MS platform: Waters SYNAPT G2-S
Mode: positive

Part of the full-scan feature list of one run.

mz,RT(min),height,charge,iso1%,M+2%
261.118,6.40,1.7e2,-,-,-
414.253,6.40,1.3e2,-,-,-
141.930,6.40,8.6e1,-,-,-
231.089,6.41,2.6e2,-,-,-
197.120,6.41,1.3e2,-,-,-
217.119,6.41,1.2e2,-,-,-
97.988,6.41,9.9e1,-,-,-
191.931,6.43,4.6e2,-,-,-
219.043,6.43,2.8e2,-,-,-
181.918,6.43,1.3e2,-,-,-
186.893,6.43,1.1e2,-,-,-
269.900,6.43,1.0e2,-,-,-
236.927,6.44,5.3e2,-,-,-
241.872,6.44,4.3e2,-,-,-
213.879,6.44,2.3e2,-,-,-
108.957,6.44,1.6e2,-,-,-
409.162,6.44,1.5e2,-,-,-
55.932,6.44,1.4e2,-,-,-
187.914,6.44,1.2e2,-,-,-
371.211,6.46,5.0e2,-,-,-
173.072,6.46,4.5e2,-,-,-
186.948,6.46,1.9e2,-,-,-
188.929,6.46,1.6e2,-,-,-
209.971,6.46,1.1e2,-,-,-
157.078,6.47,2.0e2,-,-,-
183.105,6.47,1.9e2,-,-,-
161.006,6.47,1.6e2,-,-,-
275.133,6.47,1.2e2,-,-,-
145.028,6.49,1.4e2,-,-,-
92.963,6.49,9.5e1,-,-,-
71.926,6.50,2.5e2,-,-,-
74.934,6.50,1.6e2,-,-,-
192.932,6.50,1.5e2,-,-,-
207.975,6.50,1.3e2,-,-,-
277.083,6.54,5.5e2,-,-,-
219.889,6.54,2.4e2,-,-,-
192.922,6.54,1.2e2,-,-,-
392.796,6.55,1.0e2,-,-,-
393.193,6.57,2.9e2,-,-,-
94.961,6.57,2.8e2,-,-,-
460.290,6.57,1.8e2,-,-,-
149.900,6.57,1.2e2,-,-,-
225.100,6.57,1.2e2,-,-,-
415.235,6.58,4.1e2,-,-,-
156.035,6.58,3.2e2,-,-,-
149.015,6.58,2.9e2,-,-,-
161.004,6.58,2.4e2,-,-,-
136.925,6.60,4.3e2,-,-,-
217.847,6.60,1.9e2,-,-,-
196.904,6.60,1.8e2,-,-,-
185.884,6.60,1.7e2,-,-,-
275.875,6.61,3.2e2,-,-,-
108.957,6.63,2.8e2,-,-,-
258.875,6.63,2.4e2,-,-,-
213.876,6.63,1.8e2,-,-,-
230.876,6.63,1.5e2,-,-,-
245.881,6.63,1.4e2,-,-,-
144.075,6.63,1.4e2,-,-,-
140.955,6.63,1.3e2,-,-,-
348.055,6.63,1.0e2,-,-,-
411.001,6.64,1.6e2,-,-,-
138.957,6.66,2.6e2,-,-,-
116.972,6.66,2.5e2,-,-,-
103.951,6.66,2.1e2,-,-,-
230.881,6.67,2.7e2,-,-,-
161.089,6.67,1.2e2,-,-,-
109.965,6.67,7.4e1,-,-,-
307.845,6.68,2.3e2,-,-,-
95.969,6.68,1.6e2,-,-,-
309.920,6.68,1.5e2,-,-,-
344.566,6.68,1.5e2,-,-,-
114.959,6.68,1.2e2,-,-,-
115.959,6.70,4.7e2,-,-,-
437.215,6.70,3.3e2,-,-,-
169.897,6.70,1.1e2,-,-,-
99.965,6.74,3.1e2,-,-,-
201.878,6.74,3.0e2,-,-,-
279.851,6.74,2.3e2,-,-,-
128.966,6.74,2.0e2,-,-,-
193.908,6.74,1.7e2,-,-,-
138.966,6.74,1.7e2,-,-,-
229.129,6.74,7.9e1,-,-,-
413.245,6.75,2.4e2,-,-,-
191.924,6.75,2.1e2,-,-,-
166.951,6.75,1.8e2,-,-,-
262.844,6.75,1.6e2,-,-,-
432.261,6.77,3.7e2,-,-,-
131.924,6.77,1.8e2,-,-,-
138.983,6.77,1.3e2,-,-,-
217.119,6.77,1.1e2,-,-,-
257.091,6.77,1.1e2,-,-,-
219.045,6.78,3.3e2,-,-,-
192.931,6.79,2.3e2,-,-,-
179.983,6.80,2.2e2,-,-,-
199.086,6.81,2.5e2,-,-,-
110.956,6.81,1.8e2,-,-,-
258.874,6.82,3.7e2,-,-,-
183.105,6.82,2.8e2,-,-,-
504.312,6.82,2.5e2,-,-,-
197.121,6.82,1.8e2,-,-,-
